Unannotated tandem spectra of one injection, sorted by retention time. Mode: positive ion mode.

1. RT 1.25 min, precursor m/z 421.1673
mz 85.0284, i 3; mz 147.0457, i 6; mz 181.0502, i 3; mz 219.0767, i 3; mz 259.0980, i 3
mz 273.0946, i 3; mz 323.2790, i 3; mz 335.1858, i 3; mz 350.9557, i 4; mz 364.8885, i 3
mz 377.0362, i 3; mz 404.1650, i 3; mz 419.1870, i 3; mz 421.1697, i 100

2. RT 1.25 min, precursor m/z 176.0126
mz 88.9614, i 44; mz 106.9912, i 89; mz 111.0790, i 46; mz 116.0720, i 54; mz 130.0157, i 54
mz 133.0372, i 42; mz 145.0227, i 58; mz 151.9422, i 28; mz 156.9646, i 65; mz 157.9975, i 100
mz 158.0471, i 47; mz 161.0074, i 56; mz 164.0324, i 28; mz 164.0793, i 63

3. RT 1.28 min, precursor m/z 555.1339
mz 127.0413, i 4; mz 144.0781, i 5; mz 180.0898, i 3; mz 188.0670, i 12; mz 189.0786, i 4
mz 199.0224, i 3; mz 205.0969, i 11; mz 261.1076, i 3; mz 393.0797, i 9; mz 408.0088, i 3
mz 441.4542, i 3; mz 552.1217, i 3; mz 552.2206, i 5; mz 555.1326, i 100

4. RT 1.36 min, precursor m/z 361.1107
mz 95.0485, i 12; mz 105.0354, i 46; mz 197.0867, i 22; mz 203.0757, i 13; mz 232.9680, i 17
mz 239.0274, i 18; mz 244.0459, i 12; mz 245.0383, i 17; mz 316.0711, i 13; mz 317.1168, i 21
mz 318.1233, i 14; mz 341.0237, i 26; mz 342.1608, i 16; mz 361.1073, i 100

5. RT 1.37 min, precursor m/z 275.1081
mz 83.0492, i 17; mz 130.0498, i 8; mz 172.0550, i 12; mz 172.0978, i 16; mz 173.0976, i 11
mz 190.1041, i 8; mz 216.9450, i 17; mz 223.0596, i 9; mz 234.9513, i 15; mz 238.0684, i 8
mz 252.9584, i 17; mz 265.0597, i 14; mz 266.0908, i 9; mz 275.1070, i 100

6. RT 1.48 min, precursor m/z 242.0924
mz 85.0299, i 10; mz 122.0655, i 8; mz 127.0714, i 11; mz 129.0719, i 9; mz 161.0248, i 12
mz 161.0642, i 39; mz 173.0354, i 10; mz 173.0584, i 12; mz 204.0512, i 17; mz 207.0540, i 10
mz 215.0621, i 18; mz 221.0587, i 9; mz 223.0101, i 10; mz 242.0909, i 100

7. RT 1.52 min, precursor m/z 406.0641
mz 91.0409, i 7; mz 145.0270, i 21; mz 177.0548, i 100; mz 178.0347, i 7; mz 199.0374, i 18
mz 227.0887, i 9; mz 233.0254, i 12; mz 237.0313, i 8; mz 244.0570, i 11; mz 247.0176, i 9
mz 248.0784, i 7; mz 285.0186, i 8; mz 360.2172, i 8; mz 388.1712, i 9

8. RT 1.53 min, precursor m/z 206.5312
mz 91.0548, i 28; mz 98.9752, i 20; mz 105.0335, i 100; mz 106.0363, i 17; mz 149.0615, i 7
mz 150.9918, i 14; mz 153.0906, i 10; mz 159.1159, i 9; mz 162.0183, i 11; mz 177.0076, i 22
mz 184.9659, i 31; mz 188.9738, i 10; mz 192.0843, i 8; mz 202.9693, i 13

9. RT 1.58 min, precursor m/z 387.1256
mz 117.0312, i 11; mz 145.0294, i 31; mz 146.0313, i 6; mz 149.0560, i 6; mz 177.0546, i 100
mz 178.0573, i 17; mz 179.0694, i 7; mz 222.2293, i 5; mz 269.1048, i 5; mz 300.2533, i 6
mz 301.1301, i 9; mz 327.1634, i 5; mz 343.1337, i 15; mz 387.1222, i 65

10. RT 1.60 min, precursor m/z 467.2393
mz 85.0309, i 6; mz 105.0340, i 6; mz 145.0491, i 7; mz 148.0745, i 7; mz 160.0761, i 37
mz 163.0376, i 12; mz 177.0529, i 15; mz 220.0590, i 7; mz 220.0945, i 9; mz 262.1103, i 6
mz 390.0903, i 7; mz 443.0535, i 15; mz 465.1936, i 12; mz 467.2402, i 100

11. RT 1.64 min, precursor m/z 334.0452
mz 105.0334, i 100; mz 107.0372, i 6; mz 123.0446, i 12; mz 149.0593, i 7; mz 150.0619, i 5
mz 167.0739, i 7; mz 178.0168, i 5; mz 231.0514, i 6; mz 242.1021, i 5; mz 248.9926, i 5
mz 279.0432, i 5; mz 288.0750, i 5; mz 297.0587, i 22; mz 316.0657, i 8

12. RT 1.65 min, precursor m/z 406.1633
mz 116.0179, i 14; mz 156.0858, i 13; mz 156.0980, i 15; mz 162.0228, i 13; mz 169.0875, i 12
mz 177.0571, i 39; mz 216.0757, i 14; mz 225.1497, i 13; mz 259.1089, i 97; mz 260.1175, i 13
mz 261.1101, i 11; mz 308.0914, i 11; mz 331.1373, i 13; mz 406.1637, i 100

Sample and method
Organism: Citrus sinensis
Mass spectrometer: maXis 4G
Preparation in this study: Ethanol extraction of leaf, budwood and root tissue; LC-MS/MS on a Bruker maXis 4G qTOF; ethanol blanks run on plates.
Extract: ethanol
Project: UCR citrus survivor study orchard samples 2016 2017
